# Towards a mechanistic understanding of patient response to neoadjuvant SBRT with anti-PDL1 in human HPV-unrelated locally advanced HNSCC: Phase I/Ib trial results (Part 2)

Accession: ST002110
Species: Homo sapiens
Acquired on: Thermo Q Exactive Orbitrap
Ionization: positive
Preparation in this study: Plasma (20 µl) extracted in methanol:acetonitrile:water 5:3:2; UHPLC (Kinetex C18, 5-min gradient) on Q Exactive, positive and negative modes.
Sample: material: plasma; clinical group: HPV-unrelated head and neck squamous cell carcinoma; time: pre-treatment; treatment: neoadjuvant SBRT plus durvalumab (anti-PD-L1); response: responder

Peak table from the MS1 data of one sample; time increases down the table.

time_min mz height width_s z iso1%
3.73 171.943 3.0e3 3 - -
3.73 898.466 2.9e3 5 - -
3.73 276.878 2.8e3 3 - -
3.73 112.112 2.5e3 4 - -
3.73 342.868 2.5e3 2 - -
3.73 278.824 2.5e3 3 - -
3.73 880.476 2.3e3 4 - -
3.73 103.955 1.9e5 4 1 2
3.73 226.951 7.5e4 3 - -
3.73 158.964 7.2e4 4 - -
3.73 153.139 7.2e4 4 1 10
3.73 216.922 6.9e4 3 - -
3.73 150.128 4.3e4 4 - -
3.73 203.933 2.8e4 4 - -
3.73 122.096 2.1e4 4 - -
3.73 218.919 2.1e4 3 - -
3.73 147.977 1.8e4 4 - -
3.73 206.894 1.7e4 4 - -
3.73 838.509 1.5e4 7 - -
3.73 185.115 1.3e4 8 - -
3.73 232.896 1.2e4 2 - -
3.73 184.889 1.1e4 3 - -
3.73 165.925 1.1e4 4 - -
3.73 158.998 1.1e4 4 - -
3.73 199.990 9.8e3 3 - -
3.73 242.925 9.8e3 3 - -
3.73 262.180 8.5e3 5 - -
3.73 123.964 7.8e3 4 - -
3.73 294.939 6.7e3 3 - -
3.73 220.865 5.5e3 4 - -
3.73 352.897 5.5e3 2 - -
3.73 160.996 5.4e3 3 - -
3.73 258.980 5.3e3 5 - -
3.73 234.893 5.3e3 2 - -
3.73 174.938 5.0e3 3 - -
3.73 274.881 4.8e3 3 - -
3.73 362.926 4.4e3 2 - -
3.73 243.941 4.0e3 2 - -
3.73 189.962 3.9e3 5 - -
3.73 90.091 3.9e3 4 - -
3.73 135.003 3.7e3 3 - -
3.73 182.154 3.7e3 3 - -
3.73 210.888 3.3e3 3 - -
3.73 876.567 3.1e3 4 - -
3.73 900.568 2.9e3 4 - -
3.73 192.138 2.7e3 3 - -
3.73 266.849 2.6e3 3 - -
3.73 244.960 2.6e3 6 - -
3.73 318.845 2.1e3 2 - -
3.73 908.504 1.6e3 5 - -
3.74 90.977 2.0e5 4 - -
3.74 69.045 9.0e4 3 - -
3.74 230.248 7.2e4 2 - -
3.74 96.922 3.1e4 4 - -
3.74 107.967 2.8e4 4 - -
3.74 162.907 2.1e4 4 - -
3.74 194.154 1.8e4 3 - -
3.74 194.117 1.3e4 4 - -
3.74 136.112 1.2e4 3 - -
3.74 848.538 9.9e3 4 1 54
3.74 217.104 9.5e3 14 - -
3.74 165.113 8.3e3 3 - -
3.74 184.169 8.2e3 2 - -
3.74 98.919 7.8e3 4 - -
3.74 108.081 7.2e3 3 - -
3.74 864.524 6.5e3 6 - -
3.74 128.143 6.4e3 2 - -
3.74 840.509 6.1e3 9 - -
3.74 354.284 5.7e3 3 - -
3.74 176.143 5.6e3 6 - -
3.74 137.096 4.5e3 3 - -
3.74 890.539 4.4e3 5 1 65
3.74 798.538 4.3e3 3 - -
3.74 793.555 4.3e3 4 - -
3.74 148.112 3.9e3 3 - -
3.74 204.934 3.4e3 4 - -
3.74 184.133 3.4e3 3 - -
3.74 171.185 3.2e3 3 - -
3.74 139.086 3.1e3 5 - -
3.74 129.102 3.1e3 4 - -
3.74 212.201 2.9e3 6 - -
3.74 164.998 2.8e3 8 - -
3.74 178.881 2.6e3 2 - -
3.74 152.107 2.3e3 3 - -
3.75 780.550 1.9e5 3 1 49
3.75 304.299 6.2e4 2 1 21
3.75 140.068 6.0e4 2 - -
3.75 832.582 5.0e4 4 1 45
3.75 332.331 4.6e4 2 1 23
3.75 804.550 4.4e4 3 1 54
3.75 258.279 3.4e4 2 - -
3.75 284.331 2.1e4 2 1 33
3.75 88.076 1.9e4 16 - -
3.75 828.551 1.8e4 3 - -
3.75 173.201 1.8e4 2 - -
3.75 830.565 1.7e4 3 1 68
3.75 256.299 1.6e4 2 - -
3.75 796.524 1.3e4 3 - -
3.75 94.065 1.2e4 2 - -
3.75 79.990 1.1e4 4 - -
3.75 254.247 1.0e4 2 - -
3.75 106.039 1.0e4 5 - -
3.75 173.078 9.5e3 5 - -
3.75 226.216 7.9e3 2 - -
3.75 754.535 7.7e3 2 - -
3.75 65.019 6.8e3 4 - -
3.75 790.570 6.2e3 2 - -
3.75 824.555 5.2e3 3 - -
3.75 282.279 4.9e3 2 - -
3.75 268.263 4.8e3 2 - -
3.75 139.050 4.3e3 3 - -
3.75 835.665 3.9e3 6 - -
3.75 767.539 3.9e3 6 - -
3.75 744.588 3.8e3 3 - -
3.75 132.102 3.8e3 4 - -
3.75 778.535 3.4e3 7 - -
3.75 816.586 3.3e3 4 - -
3.75 856.581 2.9e3 4 - -
3.75 568.337 2.6e3 13 - -
3.75 788.556 2.5e3 4 - -
3.75 772.523 1.9e3 6 - -
3.76 145.170 9.2e4 2 - -
3.76 100.112 5.1e4 2 - -
3.76 518.321 3.0e4 3 1 31
3.76 725.556 2.4e4 5 1 46
3.76 794.566 1.0e4 4 - -
3.76 542.321 7.9e3 7 - -
3.76 72.081 6.3e3 2 - -
3.78 81.520 3.0e5 1 - -
3.78 98.961 2.0e5 1 - -
3.79 113.517 1.2e5 3 - -
3.79 327.918 7.1e4 1 - -
3.79 153.033 5.9e4 2 - -
3.79 95.044 3.7e5 4 - -
3.79 204.020 2.8e5 2 - -
3.79 208.039 2.6e5 5 - -
3.79 137.998 2.5e5 4 - -
3.79 130.035 2.3e5 1 - -
3.79 114.558 2.0e5 2 - -
3.79 104.030 1.7e5 3 - -
3.79 223.014 1.3e5 6 - -
3.79 343.924 1.3e5 2 - -
3.79 336.909 1.1e5 4 - -
3.79 162.993 1.1e5 3 - -
3.80 133.033 4.1e5 7 - -
3.80 164.067 3.9e5 4 - -
3.80 142.984 3.9e5 6 - -
3.80 97.991 3.8e5 7 - -
3.80 520.339 3.4e5 4 1 33
3.80 182.022 3.3e5 7 - -
3.80 115.516 3.3e5 4 - -
3.80 225.972 3.2e5 4 - -
3.80 522.355 3.1e5 3 1 22
3.80 400.764 2.8e5 4 - -
3.80 221.993 2.8e5 6 - -
3.80 94.545 2.7e5 4 - -
3.80 354.931 2.6e5 6 - -
3.80 311.162 2.2e5 3 - -
3.80 104.955 2.1e5 4 - -
3.80 808.584 2.1e5 5 1 47
3.80 185.988 2.1e5 3 - -
3.80 180.044 2.1e5 5 - -
3.80 186.943 1.9e5 5 - -
3.80 806.569 1.9e5 4 1 58
3.80 116.516 1.8e5 4 - -
3.80 95.003 1.8e5 4 - -
3.80 326.880 1.7e5 4 - -
3.80 146.989 1.6e5 4 - -
3.80 73.532 1.6e5 5 - -
3.80 331.675 1.6e5 4 - -
3.80 341.923 1.6e5 4 - -
3.80 811.667 1.5e5 3 - -
3.80 731.605 1.5e5 3 - -
3.80 142.967 1.5e5 7 - -
3.80 378.242 1.5e5 4 - -
3.80 701.558 1.4e5 4 - -
3.80 114.516 1.3e5 3 - -
3.80 187.997 1.3e5 3 - -
3.80 81.996 1.3e5 4 - -
3.80 219.032 1.2e5 1 - -
3.80 288.632 1.2e5 2 - -
3.80 328.878 1.1e5 3 - -
3.80 398.762 1.1e5 3 2 81
3.80 129.524 1.1e5 7 - -
3.80 130.958 1.1e5 3 - -
3.80 315.929 1.0e5 3 - -
3.80 406.249 9.9e4 2 - -
3.80 105.963 9.4e4 7 - -
3.80 330.876 9.3e4 5 - -
3.80 379.243 8.9e4 2 - -
3.80 113.518 1.9e5 1 - -
3.80 203.971 1.6e5 9 - -
3.80 122.964 1.3e5 8 - -
3.80 141.921 8.5e4 5 - -
3.80 403.760 8.3e4 2 - -
3.80 148.986 7.7e4 2 - -
3.81 399.763 3.8e5 6 - -
3.81 203.021 3.5e5 4 - -
3.81 103.011 2.3e5 4 - -
3.81 104.008 2.1e5 5 - -
